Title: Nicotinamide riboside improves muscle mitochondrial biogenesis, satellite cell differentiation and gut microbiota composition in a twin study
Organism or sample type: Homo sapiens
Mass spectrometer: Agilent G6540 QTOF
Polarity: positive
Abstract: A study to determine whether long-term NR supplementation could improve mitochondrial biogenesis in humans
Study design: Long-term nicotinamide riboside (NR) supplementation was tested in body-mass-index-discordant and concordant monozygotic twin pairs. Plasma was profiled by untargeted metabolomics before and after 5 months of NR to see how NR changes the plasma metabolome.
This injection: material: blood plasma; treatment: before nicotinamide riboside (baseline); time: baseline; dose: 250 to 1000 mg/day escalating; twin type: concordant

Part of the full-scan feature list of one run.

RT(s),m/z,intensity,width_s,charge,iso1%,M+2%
63,1376.096,7.5e2,4,1,76,-
63,273.218,5.1e2,7,-,-,-
63,1392.121,4.6e2,3,1,67,-
63,89.059,3.9e2,12,-,-,-
64,418.207,1.4e3,3,-,-,-
64,1378.107,1.1e3,4,1,66,31
64,356.191,9.3e2,3,-,-,-
64,700.546,9.0e2,6,-,-,-
64,111.091,6.3e2,23,-,-,-
64,792.458,6.1e2,5,-,-,-
64,692.565,4.6e2,7,-,-,-
64,753.521,4.1e2,4,-,-,-
64,185.165,3.9e2,9,-,-,-
64,337.325,3.8e2,9,-,-,-
65,248.168,1.2e3,4,-,-,-
65,644.493,8.8e2,28,-,-,-
65,408.327,6.9e2,5,-,-,-
65,711.541,5.8e2,3,-,-,-
65,262.254,5.1e2,22,-,-,-
65,769.588,3.7e2,7,-,-,-
65,697.525,1.2e3,5,1,57,-
65,707.491,7.2e2,20,-,-,-
65,382.259,6.6e2,4,-,-,-
65,562.425,6.4e2,4,-,-,-
65,131.160,4.6e2,4,-,-,-
65,157.170,3.6e2,16,-,-,-
66,414.300,1.0e3,6,1,44,-
66,713.499,9.4e2,5,1,59,-
66,242.221,7.3e2,13,-,-,-
66,378.324,6.9e2,5,-,-,-
66,237.233,5.9e2,14,-,-,-
66,90.935,4.1e2,13,-,-,-
66,113.107,4.0e2,4,-,-,-
67,139.123,1.4e3,7,-,-,-
67,370.250,1.3e3,4,1,30,-
67,513.816,5.2e2,10,-,-,-
67,695.508,4.3e2,7,-,-,-
67,432.311,1.5e3,4,-,-,-
67,377.327,1.3e3,32,-,-,-
67,659.512,8.4e2,7,-,-,-
67,433.313,7.1e2,4,-,-,-
67,168.122,7.1e2,13,-,-,-
67,708.499,5.4e2,25,-,-,-
67,334.310,5.1e2,5,-,-,-
67,495.362,4.8e2,3,-,-,-
67,155.118,4.5e2,14,-,-,-
67,349.293,3.6e2,4,-,-,-
68,450.322,9.9e2,3,-,-,-
68,494.354,8.4e2,2,-,-,-
68,322.283,8.3e2,13,-,-,-
68,800.406,3.6e2,5,-,-,-
68,164.104,6.7e2,4,-,-,-
68,746.574,5.1e2,7,-,-,-
68,515.414,5.0e2,11,-,-,-
69,288.290,1.9e3,37,-,-,-
69,272.186,1.4e3,4,-,-,-
69,239.150,1.0e3,29,-,-,-
69,284.186,8.5e2,6,-,-,-
69,391.285,7.0e2,23,-,-,-
69,251.154,5.4e2,7,-,-,-
69,174.149,5.4e2,7,-,-,-
69,251.183,5.0e2,10,-,-,-
69,64.015,4.4e2,13,-,-,-
70,626.303,1.3e3,3,-,-,-
70,633.495,1.1e3,3,1,57,-
70,181.133,8.2e2,8,-,-,-
70,193.143,5.2e2,16,-,-,-
70,214.179,5.0e2,9,-,-,-
70,199.179,4.8e2,6,-,-,-
70,297.253,1.2e3,5,-,-,-
70,74.096,8.6e2,3,-,-,-
70,346.259,5.8e2,5,-,-,-
70,675.672,4.0e2,9,-,-,-
70,406.201,3.6e2,5,-,-,-
71,550.385,1.8e3,4,1,36,-
71,199.083,7.1e2,4,-,-,-
71,608.464,6.7e2,4,-,-,-
71,428.382,6.6e2,28,-,-,-
71,116.107,5.9e2,9,-,-,-
71,256.175,5.7e2,9,-,-,-
71,601.469,4.6e2,15,-,-,-
71,302.197,1.6e3,4,-,-,-
71,584.473,1.2e3,145,-,-,-
71,100.112,9.0e2,3,-,-,-
71,590.323,6.9e2,4,-,-,-
71,541.450,6.6e2,45,-,-,-
71,185.167,6.4e2,5,-,-,-
71,145.985,5.3e2,24,-,-,-
71,688.517,4.2e2,15,-,-,-
72,676.284,1.4e3,4,-,-,-
72,606.446,1.0e3,5,1,46,-
72,243.133,7.2e2,16,-,-,-
72,356.244,7.1e2,2,-,-,-
72,210.160,5.9e2,16,-,-,-
72,309.297,5.4e2,5,-,-,-
72,62.929,4.4e2,9,-,-,-
72,528.437,4.3e2,4,-,-,-
72,137.115,3.9e2,7,-,-,-
72,176.142,3.8e2,7,-,-,-
72,429.341,3.6e2,6,-,-,-
